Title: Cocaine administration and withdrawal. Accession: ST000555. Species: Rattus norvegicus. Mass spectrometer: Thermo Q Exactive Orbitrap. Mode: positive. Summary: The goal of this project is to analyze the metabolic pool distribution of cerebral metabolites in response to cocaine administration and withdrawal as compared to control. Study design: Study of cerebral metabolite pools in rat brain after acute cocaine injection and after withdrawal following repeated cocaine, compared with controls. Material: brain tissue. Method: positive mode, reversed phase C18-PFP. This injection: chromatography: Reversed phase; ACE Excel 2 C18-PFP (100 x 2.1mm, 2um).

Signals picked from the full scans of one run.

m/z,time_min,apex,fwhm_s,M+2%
357.3,5.08,4.1e4,3,-
373.3,5.08,3.7e4,3,-
334.0,5.09,1.2e5,2,-
339.3,5.09,7.5e4,2,-
299.1,5.09,5.5e4,2,-
390.3,5.09,3.3e4,2,-
267.2,5.09,6.6e4,3,-
525.3,5.09,5.1e4,4,-
400.5,5.09,4.0e4,2,-
325.2,5.09,2.9e4,5,-
519.7,5.10,9.5e4,2,-
284.2,5.10,7.0e4,5,-
454.2,5.10,5.4e4,3,-
520.1,5.10,4.8e4,4,-
166.1,5.10,4.0e4,19,-
262.1,5.11,1.0e5,2,-
545.5,5.11,8.3e4,2,-
426.4,5.11,8.2e4,2,-
245.2,5.11,7.6e4,4,-
523.2,5.11,4.2e4,2,-
503.1,5.11,3.4e4,3,-
302.2,5.11,3.3e4,9,-
570.2,5.12,1.0e5,3,-
341.3,5.12,9.9e4,2,-
539.6,5.12,8.8e4,3,-
347.2,5.12,7.2e4,2,-
383.9,5.12,4.3e4,2,-
305.6,5.13,6.5e4,3,-
412.0,5.13,3.8e4,2,-
282.5,5.13,3.8e4,6,-
512.3,5.13,3.2e4,4,-
388.3,5.13,3.2e4,2,-
277.2,5.13,5.5e4,5,-
251.2,5.13,5.2e4,3,-
228.3,5.13,4.8e4,3,-
296.2,5.13,4.6e4,3,-
276.1,5.13,4.6e4,9,-
203.1,5.13,3.6e4,27,-
244.1,5.14,1.3e5,3,-
216.2,5.14,4.8e4,7,-
621.5,5.14,4.3e4,3,-
616.2,5.14,3.5e4,3,-
275.1,5.14,2.8e4,6,-
243.1,5.15,5.0e4,3,-
665.6,5.15,3.6e4,8,-
200.9,5.16,8.9e4,19,-
428.4,5.16,6.5e4,3,-
225.1,5.16,6.3e4,3,-
265.2,5.16,6.0e4,3,-
259.3,5.16,4.4e4,4,-
211.2,5.16,3.0e4,20,-
359.4,5.16,1.3e5,2,-
383.0,5.16,1.2e5,2,-
669.3,5.16,1.2e5,2,-
167.1,5.16,8.8e4,10,-
646.0,5.16,8.6e4,1,-
377.2,5.16,8.2e4,2,-
236.1,5.16,6.9e4,2,-
384.1,5.16,5.6e4,2,-
327.3,5.16,5.5e4,2,-
382.2,5.16,5.3e4,3,-
344.1,5.16,5.1e4,2,-
378.1,5.16,4.9e4,2,-
575.3,5.16,4.2e4,2,-
242.2,5.16,4.2e4,3,-
598.2,5.16,4.1e4,3,-
455.0,5.16,4.0e4,4,-
608.3,5.16,3.9e4,5,-
649.1,5.16,3.6e4,2,-
349.1,5.16,3.2e4,9,-
587.3,5.16,3.1e4,6,-
237.2,5.16,3.1e4,5,-
596.3,5.16,3.0e4,5,-
504.0,5.16,2.9e4,4,-
599.2,5.16,2.9e4,8,-
196.8,5.17,1.3e5,18,-
345.4,5.17,6.6e4,2,-
668.3,5.17,4.8e4,3,-
376.2,5.17,4.7e4,6,-
322.3,5.17,4.0e4,3,-
213.2,5.17,3.3e4,8,-
466.2,5.17,7.5e4,2,24
105.0,5.18,8.0e4,20,-
331.4,5.18,7.7e4,2,-
320.1,5.18,6.8e4,2,-
297.2,5.18,6.0e4,2,-
471.4,5.18,3.3e4,3,-
235.2,5.19,1.3e5,2,-
294.0,5.19,5.9e4,2,-
642.2,5.20,1.2e5,2,14
95.6,5.20,7.2e4,3,-
534.0,5.20,7.0e4,3,-
611.2,5.20,4.5e4,3,-
119.1,5.20,4.4e4,15,-
679.7,5.20,4.2e4,3,-
617.6,5.20,3.6e4,3,-
431.3,5.20,3.5e4,3,-
387.4,5.20,3.1e4,2,-
157.2,5.20,3.0e4,10,-
368.3,5.20,3.0e4,7,-
539.3,5.20,2.9e4,4,-
456.4,5.20,6.8e4,3,-
457.4,5.20,4.9e4,1,-
274.2,5.20,4.0e4,10,-
441.3,5.20,3.0e4,7,-
641.5,5.20,2.9e4,2,-
298.1,5.21,5.3e4,4,-
249.2,5.21,3.5e4,10,-
303.2,5.21,3.1e4,6,-
281.2,5.22,6.1e4,4,-
219.2,5.22,4.4e4,6,-
258.1,5.22,3.4e4,4,-
365.2,5.23,4.4e4,3,-
314.1,5.23,1.3e5,2,-
319.3,5.23,7.5e4,2,-
285.1,5.23,5.6e4,2,-
360.2,5.23,5.2e4,2,-
590.0,5.23,4.7e4,3,-
96.1,5.24,1.0e5,7,-
737.7,5.24,3.3e4,3,-
268.3,5.25,7.2e4,2,-
255.2,5.25,5.3e4,5,-
440.3,5.25,3.7e4,2,-
423.1,5.25,3.7e4,5,-
732.5,5.25,3.2e4,2,-
461.3,5.25,1.1e5,2,-
463.3,5.25,5.5e4,2,-
445.3,5.25,4.7e4,3,-
425.2,5.25,4.5e4,2,-
392.2,5.25,3.6e4,6,-
335.3,5.26,1.1e5,2,-
329.3,5.26,6.8e4,2,-
420.1,5.26,6.4e4,2,-
429.4,5.26,3.9e4,2,-
465.4,5.26,3.3e4,2,-
646.2,5.27,7.0e4,2,-
422.2,5.27,3.0e4,4,-
339.2,5.27,1.0e5,2,-
333.5,5.27,4.9e4,2,-
205.1,5.27,4.0e4,3,-
273.1,5.28,5.6e4,6,-
271.2,5.28,5.0e4,3,-
538.0,5.28,4.4e4,5,-
338.0,5.28,3.8e4,2,-
306.2,5.28,3.3e4,7,-
343.3,5.28,2.8e4,4,-
399.3,5.29,4.2e4,6,-
538.3,5.29,3.8e4,4,-
234.1,5.29,3.3e4,6,-
171.2,5.29,3.1e4,7,-
192.2,5.29,2.9e4,17,-
185.2,5.30,6.9e4,7,-
187.1,5.30,3.3e4,7,-
619.5,5.30,3.1e4,6,-
358.2,5.30,2.9e4,5,-
345.3,5.31,8.6e4,2,-
200.3,5.31,6.0e4,4,-
88.2,5.31,4.1e4,7,-
621.6,5.31,3.7e4,2,-
227.2,5.31,3.2e4,20,-
620.5,5.31,3.1e4,5,-
395.3,5.31,3.0e4,4,-
402.3,5.32,3.7e4,6,-
283.0,5.32,2.9e4,4,-
308.3,5.33,3.2e4,7,-
516.5,5.33,3.2e4,2,-
396.2,5.33,3.1e4,6,-
604.3,5.33,3.0e4,7,-
353.3,5.33,2.9e4,4,-
295.2,5.33,7.0e4,4,-
206.2,5.34,1.3e5,2,-
718.3,5.34,6.5e4,2,-
252.2,5.34,5.8e4,2,-
419.7,5.34,4.2e4,2,-
257.0,5.34,4.0e4,7,-
207.2,5.34,3.7e4,3,-
608.3,5.35,5.6e4,7,-
401.4,5.35,4.4e4,5,-
258.1,5.35,3.8e4,3,-
256.4,5.35,3.6e4,5,-
202.1,5.35,3.2e4,13,-
425.3,5.35,3.2e4,3,-
297.2,5.35,2.9e4,6,-
304.1,5.36,1.1e5,2,-
662.3,5.36,6.6e4,2,-
316.1,5.36,5.7e4,2,-
357.3,5.36,3.3e4,5,-
293.2,5.36,3.2e4,4,-
260.1,5.36,2.8e4,3,-
312.2,5.36,6.3e4,2,-
309.3,5.36,5.2e4,3,-
317.3,5.36,4.6e4,2,-
287.0,5.36,4.1e4,7,-
489.4,5.36,2.9e4,9,-
671.5,5.36,2.8e4,6,-
405.4,5.37,5.5e4,2,-
400.3,5.37,4.9e4,2,-
638.4,5.37,4.5e4,4,-
444.3,5.37,4.4e4,3,-
356.2,5.37,4.2e4,1,-
